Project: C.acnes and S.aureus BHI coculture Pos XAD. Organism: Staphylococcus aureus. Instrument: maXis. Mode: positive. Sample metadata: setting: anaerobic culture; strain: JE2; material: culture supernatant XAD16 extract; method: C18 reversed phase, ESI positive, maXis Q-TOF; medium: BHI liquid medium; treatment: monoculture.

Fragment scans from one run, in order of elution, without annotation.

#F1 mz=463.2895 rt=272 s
102.0572; 7.45 / 115.0885; 9.31 / 118.0880; 15.50 / 129.1039; 26.56 / 183.1515; 8.36 / 197.1292; 10.89 / 198.1245; 15.67 / 200.1764; 4.84 /
215.1393; 8.33 / 226.1190; 100.00 / 227.1210; 11.22 / 228.1713; 7.15 / 231.1712; 17.80 / 243.1360; 10.88 / 263.1396; 5.55 / 311.2088; 5.81 /
339.2016; 46.61 / 340.2057; 8.85 / 342.2516; 5.06 / 371.1927; 5.03 / 440.2523; 8.26 / 453.2818; 15.99

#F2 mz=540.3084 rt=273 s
141.1035; 4.32 / 155.1199; 8.81 / 183.1140; 9.66 / 183.1511; 3.58 / 195.1139; 4.02 / 200.1403; 70.61 / 201.1437; 7.52 / 211.1458; 4.61 /
215.1398; 100.00 / 216.1429; 11.49 / 228.1351; 13.51 / 230.1145; 3.63 / 272.1615; 12.87 / 308.1972; 12.46 / 316.1864; 8.27 / 391.2342; 6.67 /
409.2441; 9.64 / 417.7393; 3.46 / 426.2708; 4.26 / 519.2926; 4.39 / 537.3034; 11.51 / 538.3078; 3.56

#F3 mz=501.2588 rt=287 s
120.0824; 5.11 / 133.0619; 5.03 / 136.0764; 6.86 / 155.0827; 15.55 / 173.1287; 6.45 / 183.1499; 17.94 / 213.0875; 24.95 / 215.1400; 5.23 /
217.1335; 7.20 / 229.1564; 4.88 / 230.1136; 100.00 / 231.1162; 10.04 / 233.1285; 11.55 / 240.1700; 5.60 / 245.1286; 8.37 / 252.1351; 9.52 /
261.1227; 13.35 / 301.1905; 6.87 / 337.2217; 23.44 / 338.2255; 4.84 / 365.2171; 12.96 / 408.1905; 6.29

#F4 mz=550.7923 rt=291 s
133.0627; 3.32 / 136.0771; 13.24 / 155.0828; 9.74 / 183.1495; 11.09 / 213.0874; 13.51 / 217.1337; 11.52 / 230.1134; 100.00 / 231.1165; 11.90 /
235.1440; 15.89 / 240.1699; 3.47 / 245.1285; 10.11 / 252.1346; 9.50 / 263.1383; 8.66 / 337.2225; 30.74 / 338.2256; 6.03 / 360.1912; 3.78 /
365.2169; 23.01 / 366.2198; 5.19 / 399.2012; 7.03

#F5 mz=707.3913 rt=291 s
116.0731; 21.02 / 169.0989; 13.21 / 183.1503; 18.30 / 186.1232; 100.00 / 187.1278; 10.58 / 211.1434; 28.76 / 214.1182; 39.75 / 215.1359; 11.60 /
217.0813; 11.26 / 229.1549; 40.77 / 230.1138; 9.45 / 244.1288; 12.18 / 284.1241; 13.84 / 326.2094; 19.03 / 397.2058; 9.50 / 425.2704; 15.53 /
439.2906; 9.12 / 440.2487; 10.23 / 543.3022; 15.16 / 543.8029; 10.53 / 600.8317; 28.54 / 601.3334; 18.32

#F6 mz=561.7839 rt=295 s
120.0841; 8.39 / 136.0763; 74.56 / 137.0790; 7.60 / 155.0816; 8.24 / 159.0922; 22.75 / 183.1504; 15.93 / 213.0882; 11.64 / 217.1337; 71.34 /
218.1356; 11.19 / 229.1542; 22.01 / 230.1138; 100.00 / 231.1170; 13.82 / 235.1447; 71.88 / 236.1463; 11.43 / 244.1228; 9.88 / 245.1269; 34.50 /
252.1333; 9.39 / 263.1384; 24.37 / 337.2216; 25.68 / 338.2278; 7.65 / 365.2159; 19.87 / 430.7187; 8.32

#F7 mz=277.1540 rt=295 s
107.0513; 44.60 / 108.0572; 5.25 / 114.0431; 4.34 / 114.0906; 4.35 / 118.0693; 3.38 / 119.0499; 8.28 / 121.0657; 6.24 / 126.0939; 3.64 /
135.0682; 3.18 / 136.0767; 100.00 / 137.0793; 11.24 / 147.0456; 3.67 / 148.0783; 3.88 / 171.1146; 12.03 / 204.1380; 62.35 / 205.1409; 6.87 /
232.1311; 4.02 / 249.1590; 10.35 / 277.1537; 3.99

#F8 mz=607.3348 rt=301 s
133.0618; 3.60 / 136.0766; 7.45 / 155.0824; 4.16 / 183.1494; 7.01 / 185.1653; 9.88 / 213.0871; 11.14 / 213.1601; 12.29 / 217.1339; 6.32 /
230.1136; 100.00 / 231.1168; 11.54 / 245.1283; 6.44 / 252.1354; 4.91 / 261.1234; 3.12 / 337.2224; 19.67 / 338.2245; 3.98 / 365.2173; 18.26 /
366.2211; 3.67 / 376.2221; 4.24 / 399.2019; 5.43 / 408.1909; 3.15 / 581.3441; 4.07 / 594.3251; 7.96

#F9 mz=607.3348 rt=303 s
133.0617; 4.12 / 136.0771; 8.06 / 155.0820; 5.05 / 183.1495; 8.53 / 185.1653; 9.72 / 213.0871; 12.13 / 213.1594; 12.41 / 217.1341; 6.79 /
230.1134; 100.00 / 231.1164; 12.72 / 245.1292; 6.83 / 252.1338; 5.13 / 261.1236; 3.19 / 337.2216; 22.25 / 338.2244; 4.43 / 365.2170; 16.76 /
366.2205; 3.49 / 376.2230; 4.15 / 399.2014; 5.01 / 594.3242; 6.91

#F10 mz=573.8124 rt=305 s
120.0830; 6.88 / 171.1500; 65.04 / 172.1517; 7.82 / 199.1087; 15.33 / 199.1438; 37.45 / 215.1389; 18.10 / 217.1327; 12.83 / 227.1031; 23.68 /
229.1182; 8.70 / 245.1274; 13.15 / 326.1712; 6.96 / 342.1812; 13.93 / 344.1812; 33.81 / 345.1834; 9.87 / 425.2093; 10.47 / 426.2176; 33.72 /
426.7184; 11.87 / 455.2626; 16.82 / 472.2915; 9.19 / 474.7433; 100.00 / 475.2451; 45.56 / 475.7451; 16.35

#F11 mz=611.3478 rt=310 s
120.0816; 3.27 / 148.0611; 4.10 / 169.1346; 7.17 / 197.1289; 16.71 / 209.0922; 3.93 / 229.1545; 6.75 / 245.1132; 100.00 / 246.1166; 10.27 /
296.1960; 19.57 / 342.1805; 12.57 / 355.1608; 5.06 / 367.2676; 3.07 / 395.2636; 8.20 / 427.2704; 4.97 / 455.2631; 11.34 / 472.2899; 4.11 /
492.3187; 4.94 / 555.3288; 3.05 / 583.3237; 15.64 / 584.3250; 5.27

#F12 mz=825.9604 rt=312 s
199.1087; 6.32 / 227.1026; 22.05 / 230.1141; 13.78 / 296.1964; 10.14 / 331.1600; 12.65 / 344.1805; 100.00 / 345.1843; 17.44 / 395.2636; 10.66 /
430.2281; 6.23 / 455.2639; 5.98 / 472.2390; 5.90 / 496.3121; 8.03 / 583.3230; 32.76 / 584.3260; 10.91 / 608.3381; 6.64 / 626.3505; 16.67 /
627.3531; 6.70 / 707.4083; 26.51 / 708.4061; 12.10 / 725.4182; 65.77 / 726.4205; 25.05 / 727.4256; 6.78

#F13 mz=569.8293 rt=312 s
120.0818; 13.34 / 171.1495; 29.39 / 185.1654; 22.64 / 197.1261; 11.40 / 199.1089; 21.89 / 211.1444; 12.26 / 213.1605; 27.08 / 215.1399; 16.52 /
217.1311; 11.84 / 226.1177; 13.62 / 227.1020; 36.94 / 229.1548; 32.93 / 230.1140; 22.36 / 244.1302; 17.03 / 245.1136; 100.00 / 246.1182; 12.40 /
342.1810; 28.91 / 358.1987; 30.57 / 359.2026; 12.16 / 455.2630; 36.38 / 472.2887; 17.16 / 555.3295; 12.55

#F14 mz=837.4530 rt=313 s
199.1076; 7.39 / 215.1401; 14.56 / 227.1015; 16.44 / 229.1535; 9.67 / 230.1135; 60.40 / 231.1159; 10.36 / 245.1114; 9.92 / 296.1952; 14.26 /
331.1614; 38.13 / 344.1811; 100.00 / 345.1837; 21.79 / 395.2640; 11.87 / 496.3122; 9.11 / 583.3235; 18.74 / 584.3263; 8.40 / 608.3406; 8.51 /
626.3502; 16.59 / 707.4094; 20.13 / 708.4125; 7.65 / 725.4204; 41.53 / 726.4206; 19.25 / 837.4540; 17.21

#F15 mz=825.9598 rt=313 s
199.1080; 7.18 / 227.1029; 21.44 / 230.1135; 14.39 / 296.1961; 9.89 / 331.1594; 13.40 / 344.1806; 100.00 / 345.1841; 16.71 / 395.2646; 10.18 /
430.2284; 6.61 / 455.2639; 5.47 / 472.2392; 5.23 / 496.3129; 7.06 / 583.3243; 30.83 / 584.3271; 10.63 / 608.3402; 5.97 / 626.3500; 17.09 /
627.3544; 5.98 / 707.4077; 25.76 / 708.4088; 11.98 / 725.4182; 61.38 / 726.4208; 24.35 / 727.4267; 5.51

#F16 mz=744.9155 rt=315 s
169.1342; 38.13 / 197.1280; 10.10 / 229.1547; 100.00 / 230.1572; 12.96 / 310.2121; 5.87 / 338.1335; 29.00 / 339.1379; 5.42 / 409.2065; 38.45 /
410.2097; 9.01 / 437.2014; 71.44 / 438.2052; 17.64 / 522.2907; 5.03 / 526.8150; 7.95 / 527.3163; 5.36 / 530.2960; 5.01 / 550.2860; 22.49 /
551.2889; 7.07 / 607.3063; 11.47 / 624.8775; 15.52 / 625.3783; 13.44 / 686.3976; 12.56 / 687.3989; 4.77

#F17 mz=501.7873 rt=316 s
120.0832; 10.04 / 127.0889; 7.07 / 136.0765; 33.67 / 155.0815; 26.61 / 183.1476; 8.12 / 185.1649; 49.37 / 213.1592; 28.05 / 217.1336; 37.60 /
229.1550; 100.00 / 230.1590; 13.24 / 233.1293; 9.19 / 245.1280; 34.18 / 252.1322; 7.49 / 261.1226; 13.26 / 268.1645; 7.31 / 286.1758; 24.93 /
302.1507; 5.78 / 383.2276; 34.11 / 384.2314; 8.76 / 399.1984; 10.69 / 400.2080; 6.61 / 408.1918; 6.63

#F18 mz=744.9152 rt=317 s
169.1343; 39.36 / 197.1293; 10.44 / 229.1551; 100.00 / 230.1580; 13.55 / 310.2119; 5.72 / 338.1337; 30.57 / 339.1384; 5.26 / 367.2338; 3.99 /
409.2074; 36.47 / 410.2106; 7.93 / 437.2032; 65.92 / 438.2057; 15.41 / 522.2932; 4.35 / 526.8168; 5.45 / 530.2961; 4.66 / 550.2875; 22.19 /
551.2918; 5.61 / 607.3094; 10.86 / 624.8804; 9.12 / 625.3788; 8.22 / 686.3995; 11.63 / 687.4006; 4.23

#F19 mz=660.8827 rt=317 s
169.1345; 8.26 / 197.1292; 19.41 / 199.1083; 19.41 / 227.1027; 44.02 / 228.1044; 4.89 / 229.1185; 12.46 / 242.1496; 4.72 / 247.1282; 7.25 /
296.1964; 32.57 / 326.1707; 6.65 / 342.1807; 11.88 / 344.1809; 100.00 / 345.1838; 17.74 / 367.2697; 6.57 / 395.2642; 16.91 / 454.2295; 5.03 /
455.2639; 13.73 / 472.2906; 5.29 / 492.3172; 5.60 / 555.3275; 4.64 / 583.3229; 27.22 / 584.3270; 9.64

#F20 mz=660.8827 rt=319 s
169.1344; 10.82 / 197.1291; 21.77 / 199.1072; 19.04 / 227.1031; 46.02 / 228.1055; 7.34 / 229.1181; 18.08 / 245.1149; 24.43 / 247.1274; 8.74 /
296.1966; 35.28 / 326.1699; 8.07 / 342.1806; 17.52 / 344.1806; 100.00 / 345.1830; 17.48 / 367.2660; 6.34 / 395.2622; 12.88 / 427.2675; 6.05 /
454.2276; 5.96 / 455.2625; 18.84 / 472.2916; 9.55 / 492.3164; 6.29 / 583.3222; 34.18 / 584.3254; 11.30

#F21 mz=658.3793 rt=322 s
169.1358; 4.80 / 183.1485; 4.50 / 197.1292; 4.02 / 211.1436; 7.20 / 217.1327; 5.28 / 227.1035; 5.51 / 245.1134; 100.00 / 246.1173; 12.39 /
296.1953; 5.06 / 314.1845; 4.46 / 332.1438; 26.83 / 342.1810; 19.23 / 344.1788; 7.45 / 427.2677; 5.39 / 455.2644; 16.03 / 456.2710; 4.43 /
472.2945; 7.43 / 486.2681; 5.37 / 583.3235; 31.91 / 584.3278; 13.39 / 638.3508; 5.44 / 655.3931; 6.04

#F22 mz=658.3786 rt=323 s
120.0825; 5.36 / 169.1343; 5.58 / 185.0917; 5.72 / 197.1283; 4.98 / 211.1444; 8.00 / 217.1322; 6.32 / 229.1544; 8.27 / 245.1140; 100.00 /
246.1175; 10.31 / 332.1441; 41.06 / 333.1476; 8.01 / 342.1824; 15.99 / 427.2693; 8.12 / 455.2650; 17.32 / 456.2679; 5.04 / 472.2896; 8.91 /
486.2718; 5.91 / 555.3317; 6.06 / 583.3245; 28.71 / 584.3271; 11.93 / 638.3494; 6.05 / 655.3910; 5.50

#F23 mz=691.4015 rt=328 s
155.0825; 13.68 / 199.1086; 16.70 / 209.0926; 7.83 / 215.1389; 100.00 / 216.1425; 10.50 / 227.1031; 24.16 / 272.1601; 66.16 / 280.1644; 18.65 /
308.1597; 11.32 / 342.1794; 15.17 / 344.1816; 47.71 / 345.1838; 9.02 / 385.2425; 24.50 / 393.2487; 40.14 / 394.2523; 8.11 / 421.2443; 35.79 /
422.2456; 8.59 / 455.2669; 14.75 / 478.2660; 59.08 / 479.2678; 17.66 / 583.3231; 39.23 / 584.3242; 13.37

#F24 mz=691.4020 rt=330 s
155.0822; 14.33 / 199.1071; 26.88 / 211.1430; 15.44 / 215.1388; 97.02 / 216.1409; 14.12 / 227.1022; 44.85 / 244.1294; 17.92 / 245.1255; 15.06 /
272.1597; 68.90 / 280.1646; 18.01 / 342.1809; 21.67 / 344.1803; 100.00 / 345.1855; 15.89 / 385.2446; 24.17 / 393.2475; 35.69 / 411.1855; 15.92 /
421.2432; 38.38 / 455.2616; 27.69 / 478.2662; 49.17 / 479.2685; 18.88 / 583.3200; 72.22 / 584.3267; 27.39

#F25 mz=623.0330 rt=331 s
229.1527; 3.45 / 289.9449; 6.92 / 331.9531; 8.67 / 333.9474; 4.19 / 351.9610; 8.01 / 353.9553; 5.33 / 373.9628; 3.94 / 393.9702; 16.76 /
413.9780; 12.95 / 415.9706; 13.07 / 455.9854; 16.74 / 457.9851; 8.17 / 475.9926; 18.89 / 477.9891; 37.02 / 540.0052; 100.00 / 541.0084; 9.62 /
558.0164; 32.50 / 559.0189; 4.02 / 623.0316; 99.17

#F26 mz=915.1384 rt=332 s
186.0763; 11.36 / 204.0866; 28.71 / 229.1527; 14.43 / 245.1130; 100.00 / 246.1167; 11.76 / 274.0915; 39.36 / 289.1546; 16.31 / 292.1023; 15.03 /
344.1814; 24.00 / 366.1383; 12.17 / 383.2272; 84.67 / 384.2302; 17.85 / 386.2081; 9.19 / 455.2648; 7.40 / 495.1813; 8.80 / 533.2782; 12.40 /
583.3228; 30.86 / 584.3322; 12.26 / 627.3488; 37.16 / 628.3508; 13.61 / 827.4292; 17.90 / 828.4369; 6.84

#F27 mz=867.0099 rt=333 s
215.1380; 5.47 / 229.1551; 5.13 / 244.1296; 4.06 / 245.1163; 5.51 / 342.1810; 4.31 / 344.1806; 10.52 / 376.2227; 7.64 / 455.2673; 3.12 /
473.2745; 100.00 / 474.2775; 31.20 / 475.2794; 6.02 / 544.2791; 3.18 / 572.3427; 6.98 / 583.3226; 7.14 / 638.3488; 6.11 / 656.3620; 9.01

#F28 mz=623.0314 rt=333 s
183.1499; 4.17 / 229.1547; 3.78 / 244.1297; 7.39 / 289.9421; 6.09 / 290.9254; 4.70 / 329.9574; 4.18 / 331.9557; 10.49 / 351.9620; 6.74 /
353.9551; 5.27 / 393.9709; 18.27 / 395.9691; 5.32 / 413.9766; 12.45 / 415.9711; 10.97 / 455.9859; 18.66 / 457.9796; 5.35 / 475.9923; 21.15 /
477.9899; 33.38 / 478.9839; 4.92 / 540.0057; 100.00 / 541.0052; 9.98 / 558.0157; 30.62 / 623.0308; 91.42

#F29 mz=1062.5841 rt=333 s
215.1404; 27.47 / 230.1121; 10.59 / 245.1124; 11.32 / 308.1586; 9.99 / 308.1942; 22.45 / 316.1883; 12.16 / 391.2330; 13.23 / 409.2413; 28.76 /
444.2436; 11.94 / 519.2891; 26.44 / 537.3021; 31.64 / 538.3033; 10.15 / 594.3510; 9.40 / 619.3392; 12.07 / 620.3381; 18.85 / 638.3496; 100.00 /
639.3522; 38.94 / 848.4551; 36.87 / 849.4540; 15.43 / 852.4810; 97.17 / 853.4830; 42.68 / 854.4929; 13.94

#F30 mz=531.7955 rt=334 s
126.0931; 4.14 / 155.0851; 5.40 / 169.1330; 6.94 / 183.1143; 15.77 / 183.1485; 8.59 / 195.1124; 5.04 / 197.1293; 5.38 / 211.1449; 6.01 /
215.1388; 100.00 / 216.1417; 9.97 / 229.1548; 24.71 / 230.1140; 5.05 / 272.1587; 7.26 / 275.1737; 10.22 / 280.2015; 4.00 / 294.1809; 4.70 /
308.1960; 7.16 / 391.2284; 5.79 / 409.2411; 7.23 / 410.2477; 4.36 / 426.2671; 7.44 / 493.2794; 4.11
